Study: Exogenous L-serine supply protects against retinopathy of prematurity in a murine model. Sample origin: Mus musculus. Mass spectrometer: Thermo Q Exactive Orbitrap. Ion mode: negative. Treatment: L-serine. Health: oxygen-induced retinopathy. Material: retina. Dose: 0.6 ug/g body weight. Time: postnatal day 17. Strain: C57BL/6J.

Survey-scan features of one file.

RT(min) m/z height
12.66 363.047 6.0e4
12.66 282.083 5.5e4
12.66 387.043 4.3e4
12.66 387.034 2.9e4
12.66 362.176 2.9e4
12.66 302.009 2.5e4
12.66 150.041 2.2e4
12.66 389.041 2.1e4
12.66 197.894 2.0e4
12.66 299.026 1.2e4
12.69 666.140 4.7e4
12.69 725.107 4.6e4
12.69 255.912 3.5e4
12.69 621.036 2.3e4
12.69 384.032 2.2e4
12.69 256.916 1.8e4
12.69 382.091 1.8e4
12.69 395.129 1.6e4
12.69 185.901 1.6e4
12.69 144.102 1.5e4
12.69 238.898 1.4e4
12.69 78.384 1.4e4
12.69 329.026 1.2e4
12.69 88.488 1.2e4
12.71 191.018 1.0e5
12.71 195.050 7.5e4
12.71 202.011 6.7e4
12.71 183.998 6.5e4
12.71 178.883 5.7e4
12.71 108.041 5.4e4
12.71 423.160 4.5e4
12.71 519.993 4.4e4
12.71 174.039 4.2e4
12.71 409.144 4.0e4
12.71 135.944 3.7e4
12.71 274.871 3.5e4
12.71 460.016 3.0e4
12.71 274.176 2.3e4
12.71 333.058 2.3e4
12.71 132.985 1.8e4
12.71 135.017 1.6e4
12.71 461.975 1.5e4
12.71 316.876 1.5e4
12.71 145.013 1.5e4
12.71 71.013 1.5e4
12.71 487.064 1.3e4
12.71 558.003 1.3e4
12.71 176.950 1.2e4
12.73 147.028 1.0e5
12.73 337.053 9.7e4
12.73 194.904 8.6e4
12.73 132.029 8.0e4
12.73 440.027 7.0e4
12.73 135.028 6.2e4
12.73 296.868 5.9e4
12.73 368.076 5.5e4
12.73 316.033 5.0e4
12.73 112.039 4.8e4
12.73 87.007 4.5e4
12.73 175.945 4.0e4
12.73 156.935 3.5e4
12.73 437.175 3.4e4
12.73 394.845 3.1e4
12.73 374.846 2.9e4
12.73 314.063 2.9e4
12.73 332.109 2.8e4
12.73 229.011 2.7e4
12.73 176.942 2.6e4
12.73 235.912 2.6e4
12.73 246.949 2.6e4
12.73 256.909 2.4e4
12.73 77.027 2.3e4
12.73 337.044 2.1e4
12.73 313.003 2.0e4
12.73 139.006 1.9e4
12.73 137.985 1.6e4
12.73 162.956 1.6e4
12.73 133.041 1.5e4
12.73 482.008 1.4e4
12.73 285.019 1.2e4
12.73 115.919 1.2e4
12.76 332.020 8.7e4
12.76 129.018 6.8e4
12.76 312.890 5.5e4
12.76 74.035 3.2e4
12.76 101.023 2.9e4
12.76 330.900 2.4e4
12.76 237.901 2.4e4
12.76 403.145 2.3e4
12.76 315.878 2.3e4
12.76 190.016 2.3e4
12.76 253.923 2.1e4
12.76 258.949 2.0e4
12.76 175.023 1.9e4
12.76 439.084 1.8e4
12.76 149.008 1.7e4
12.76 140.009 1.6e4
12.76 362.172 1.6e4
12.76 336.027 1.6e4
12.76 122.974 1.4e4
12.76 207.011 1.3e4
12.76 137.939 1.3e4
12.76 321.129 1.2e4
12.78 88.987 8.8e4
12.78 111.007 1.3e4
12.78 254.042 1.3e4
12.80 102.055 1.0e5
12.80 144.076 8.4e4
12.80 190.034 5.3e4
12.80 80.964 3.9e4
12.80 416.965 2.7e4
12.80 247.056 2.7e4
12.80 261.072 2.6e4
12.80 336.999 2.6e4
12.80 229.045 2.4e4
12.80 262.962 2.3e4
12.80 243.061 2.1e4
12.80 154.026 2.1e4
12.82 373.064 3.9e4
12.82 205.034 2.9e4
12.82 187.107 2.7e4
12.82 312.024 2.3e4
12.82 94.963 1.5e4
12.84 96.942 7.0e4
12.84 236.022 4.2e4
12.84 116.045 3.2e4
12.84 439.075 2.7e4
12.84 307.113 2.5e4
12.84 348.901 1.6e4
12.86 252.913 8.2e4
12.86 236.892 4.6e4
12.86 282.952 3.9e4
12.86 272.913 3.4e4
12.86 257.077 3.0e4
12.86 243.017 2.4e4
12.86 314.869 2.1e4
12.86 213.990 1.3e4
12.86 297.069 1.3e4
12.86 150.033 1.2e4
12.89 588.074 7.1e4
12.89 137.039 3.6e4
12.89 115.044 1.7e4
12.91 543.019 3.3e4
12.91 293.532 1.5e4
12.93 195.925 6.5e4
12.93 204.999 2.2e4
12.93 185.891 2.0e4
12.93 218.904 1.6e4
12.93 134.914 1.2e4
12.93 84.704 1.2e4
12.96 176.915 7.3e4
12.96 118.941 6.1e4
12.96 334.124 5.9e4
12.96 236.882 4.1e4
12.96 131.035 3.2e4
12.96 156.925 3.1e4
12.96 132.055 3.0e4
12.96 259.838 2.5e4
12.96 145.050 2.5e4
12.96 254.893 2.2e4
12.96 121.050 2.1e4
12.96 232.882 1.8e4
12.96 120.055 1.8e4
12.96 148.050 1.8e4
12.96 152.916 1.6e4
12.96 118.040 1.6e4
12.96 105.044 1.6e4
12.96 179.881 1.6e4
12.96 122.034 1.6e4
12.96 171.066 1.5e4
12.96 78.384 1.5e4
12.96 186.077 1.3e4
12.96 133.050 1.3e4
12.96 130.039 1.2e4
12.96 100.680 1.2e4
12.96 144.055 1.2e4
12.96 88.488 1.2e4
12.96 90.008 1.2e4
12.98 175.935 4.3e4
12.98 196.884 2.4e4
12.98 120.019 2.2e4
12.98 205.831 1.9e4
12.98 216.917 1.9e4
12.98 341.107 1.3e4
12.98 84.705 1.2e4
12.98 98.936 1.2e4
13.00 505.987 5.0e4
13.00 239.113 2.3e4
13.00 288.986 2.1e4
13.02 344.028 5.9e4
13.02 439.075 3.5e4
13.02 270.924 3.3e4
13.02 158.117 3.1e4
13.02 259.960 2.1e4
13.02 432.092 1.2e4
13.04 237.978 1.6e4
13.04 338.065 1.3e4
13.04 186.963 1.2e4
13.07 246.061 9.6e4
13.07 209.029 6.8e4
